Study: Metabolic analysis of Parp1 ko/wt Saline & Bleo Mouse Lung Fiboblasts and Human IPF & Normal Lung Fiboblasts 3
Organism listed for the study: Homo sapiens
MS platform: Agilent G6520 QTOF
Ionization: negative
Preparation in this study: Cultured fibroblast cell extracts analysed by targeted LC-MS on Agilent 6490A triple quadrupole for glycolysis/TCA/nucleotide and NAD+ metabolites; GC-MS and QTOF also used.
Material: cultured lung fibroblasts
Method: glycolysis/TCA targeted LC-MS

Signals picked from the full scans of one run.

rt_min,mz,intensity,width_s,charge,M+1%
8.53,225.082,9.9e2,8,-,-
8.53,258.171,7.9e2,16,-,-
8.53,171.065,6.3e2,7,-,-
8.55,215.031,9.9e2,24,-,-
8.55,235.180,8.9e2,13,-,-
8.55,825.549,6.7e2,31,-,-
8.55,269.241,6.7e2,11,-,-
8.55,183.009,6.7e2,8,-,-
8.55,201.034,5.9e2,8,-,-
8.55,388.820,5.5e2,12,-,-
8.56,773.522,7.3e2,20,-,-
8.58,746.501,1.5e3,26,-,-
8.58,129.088,1.2e3,51,-,-
8.58,351.219,6.8e2,17,-,-
8.58,168.077,6.0e2,12,-,-
8.60,206.082,1.5e3,17,-,-
8.60,171.098,1.4e3,7,-,-
8.60,693.970,1.2e3,57,-,-
8.60,305.026,1.2e3,13,-,-
8.60,183.005,8.0e2,29,-,-
8.60,989.012,6.7e2,9,-,-
8.60,213.186,6.3e2,7,-,-
8.61,305.246,6.6e2,48,-,-
8.61,828.979,6.3e2,6,-,-
8.61,279.158,6.3e2,6,-,-
8.61,593.977,6.1e2,13,-,-
8.61,211.067,5.9e2,15,-,-
8.61,1080.013,5.9e2,48,-,-
8.63,130.085,1.5e3,9,-,-
8.63,747.510,8.3e2,34,-,-
8.65,143.070,1.2e3,25,-,-
8.65,824.545,1.1e3,36,-,-
8.66,189.112,1.3e3,15,-,-
8.66,165.057,6.5e2,6,-,-
8.68,215.035,1.1e3,7,-,-
8.68,271.083,8.5e2,11,-,-
8.68,826.555,7.3e2,39,-,-
8.68,327.014,5.5e2,7,-,-
8.70,514.284,5.8e2,7,-,-
8.71,734.498,9.1e2,23,-,-
8.71,274.052,8.0e2,12,-,-
8.71,816.580,6.0e2,9,-,-
8.73,171.102,1.5e3,9,-,-
8.73,208.070,1.1e3,52,-,-
8.73,391.282,1.0e3,12,-,-
8.73,265.146,8.5e2,33,-,-
8.75,800.540,5.8e2,31,-,-
8.75,347.088,5.7e2,7,-,-
8.76,74.024,1.5e3,11,-,-
8.76,311.168,1.5e3,42,-,-
8.76,802.558,7.2e2,31,-,-
8.76,183.009,7.1e2,12,-,-
8.78,263.052,9.0e2,17,-,-
8.78,177.044,8.3e2,15,-,-
8.78,343.089,7.2e2,13,-,-
8.78,262.065,6.9e2,47,-,-
8.80,202.108,1.5e3,20,-,-
8.80,248.043,1.3e3,43,-,-
8.80,211.063,6.4e2,9,-,-
8.81,181.013,1.1e3,17,-,-
8.81,427.260,6.3e2,21,-,-
8.81,210.932,6.0e2,9,-,-
8.81,267.226,5.7e2,13,-,-
8.83,339.032,1.5e3,20,-,-
8.83,281.247,1.3e3,53,-,-
8.83,345.086,1.0e3,35,-,-
8.83,253.218,9.1e2,10,-,-
8.83,274.051,9.1e2,36,-,-
8.83,303.233,7.1e2,24,-,-
8.83,387.016,7.0e2,35,-,-
8.83,994.031,6.7e2,38,-,-
8.83,1022.054,6.4e2,5,-,-
8.83,197.063,6.3e2,10,-,-
8.83,113.022,6.1e2,24,-,-
8.83,276.054,5.9e2,8,-,-
8.83,882.022,5.6e2,100,-,-
8.85,208.934,1.2e3,24,-,-
8.85,142.021,6.6e2,25,-,-
8.86,305.040,1.6e3,10,-,-
8.86,316.061,6.0e2,18,-,-
8.86,773.520,6.0e2,7,-,-
8.86,250.041,5.8e2,6,-,-
8.86,279.228,5.7e2,12,-,-
8.88,171.101,1.1e3,35,-,-
8.88,304.053,6.7e2,22,-,-
8.88,235.178,5.8e2,14,-,-
8.90,171.056,7.3e2,24,-,-
8.91,323.107,6.9e2,15,-,-
8.91,969.004,6.4e2,37,-,-
8.91,380.994,5.6e2,6,-,-
8.93,253.021,6.7e2,13,-,-
8.93,345.089,6.6e2,9,-,-
8.93,984.995,6.0e2,13,-,-
8.93,286.103,5.8e2,13,-,-
8.95,276.050,8.1e2,20,-,-
8.95,327.020,7.8e2,13,-,-
8.95,982.308,6.3e2,6,-,-
8.96,286.099,7.3e2,14,-,-
8.96,307.109,6.8e2,8,-,-
8.98,154.946,7.9e2,22,-,-
8.99,347.007,1.1e3,24,-,-
8.99,248.044,9.6e2,21,-,-
8.99,417.070,5.7e2,21,-,-
9.01,370.966,6.4e2,8,-,-
9.03,935.965,7.4e2,9,-,-
9.03,173.113,7.3e2,13,-,-
9.04,263.052,9.2e2,14,-,-
9.04,414.056,6.0e2,19,-,-
9.06,158.082,1.3e3,24,-,-
9.08,177.042,9.4e2,12,-,-
9.08,117.055,7.4e2,19,-,-
9.08,195.031,7.0e2,25,-,-
9.08,183.003,6.7e2,9,-,-
9.11,115.076,1.4e3,10,-,-
9.11,129.092,9.8e2,12,-,-
9.11,131.073,6.8e2,12,-,-
9.13,269.246,7.8e2,32,-,-
9.14,253.215,1.4e3,58,-,-
9.14,115.075,1.3e3,52,-,-
9.14,248.041,9.4e2,19,-,-
9.14,796.020,8.7e2,25,-,-
9.14,303.053,8.1e2,7,-,-
9.14,603.956,6.3e2,15,-,-
9.14,593.977,5.7e2,21,-,-
9.14,150.933,5.6e2,33,-,-
9.16,325.015,9.0e2,7,-,-
9.16,135.893,7.9e2,16,-,-
9.16,715.973,7.3e2,30,-,-
9.18,131.077,7.2e2,10,-,-
9.18,181.968,6.1e2,9,-,-
9.18,387.022,5.9e2,20,-,-
9.19,272.998,6.7e2,15,-,-
9.21,275.101,6.8e2,6,-,-
9.21,187.096,5.7e2,26,-,-
9.24,199.170,7.6e2,64,-,-
9.26,157.085,6.4e2,16,-,-
9.28,286.977,1.5e3,31,-,-
9.28,284.267,1.5e3,83,-,-
9.28,273.127,1.0e3,20,-,-
9.28,220.064,8.6e2,21,-,-
9.29,79.957,1.5e3,24,-,-
9.29,521.031,1.4e3,21,-,-
9.29,836.542,1.3e3,24,-,-
9.29,537.005,6.5e2,20,-,-
9.29,297.970,5.9e2,27,-,-
9.31,374.036,1.3e3,17,-,-
9.31,750.075,1.3e3,9,-,-
9.33,876.093,1.0e3,20,-,-
9.33,271.082,7.6e2,51,-,-
9.33,875.102,6.6e2,8,-,-
9.34,269.248,7.5e2,22,-,-
9.34,771.061,5.7e2,25,-,-
9.34,158.124,5.5e2,19,-,-
9.36,173.116,9.2e2,29,-,-
9.38,299.001,1.1e3,46,-,-
9.38,241.119,9.5e2,21,-,-
9.38,192.066,9.4e2,11,-,-
9.38,235.181,6.0e2,19,-,-
9.39,181.965,7.2e2,43,-,-
9.41,250.025,1.1e3,7,-,-
9.43,303.228,6.4e2,10,-,-
9.43,858.976,6.4e2,22,-,-
9.44,116.072,6.4e2,31,-,-
9.46,834.527,8.3e2,14,-,-
9.46,188.092,7.7e2,8,-,-
9.49,129.091,1.0e3,13,-,-
9.49,235.179,6.9e2,29,-,-
9.49,978.973,6.2e2,17,-,-
9.49,179.054,5.6e2,10,-,-
9.53,369.227,1.1e3,11,-,-
9.53,248.044,9.8e2,19,-,-
9.53,209.066,5.5e2,21,-,-
9.54,292.059,7.1e2,12,-,-
9.54,263.054,7.0e2,17,-,-
9.54,146.026,6.0e2,20,-,-
9.56,177.041,6.6e2,14,-,-
9.58,113.020,6.2e2,12,-,-
9.59,187.108,7.5e2,5,-,-
9.61,248.040,8.8e2,13,-,-
9.61,693.970,7.7e2,41,-,-
9.61,135.894,7.0e2,22,-,-
9.61,158.082,6.3e2,13,-,-
9.61,144.068,5.9e2,16,-,-
9.62,581.961,1.0e3,5,-,-
9.62,330.121,7.6e2,25,-,-
9.62,369.225,6.0e2,7,-,-
9.62,168.018,5.7e2,7,-,-
9.62,167.027,5.5e2,7,-,-
9.66,129.088,1.0e3,37,-,-
9.66,205.018,6.2e2,7,-,-
9.66,176.988,6.0e2,17,-,-
9.67,222.044,1.6e3,20,-,-
9.67,868.003,5.6e2,24,-,-
9.69,118.149,9.2e2,26,-,-
9.69,305.021,9.0e2,16,-,-
9.71,176.043,1.4e3,20,-,-
9.72,171.101,8.9e2,25,-,-
9.72,208.933,8.7e2,19,-,-
9.72,325.019,8.7e2,24,-,-
9.74,131.082,1.1e3,38,-,-
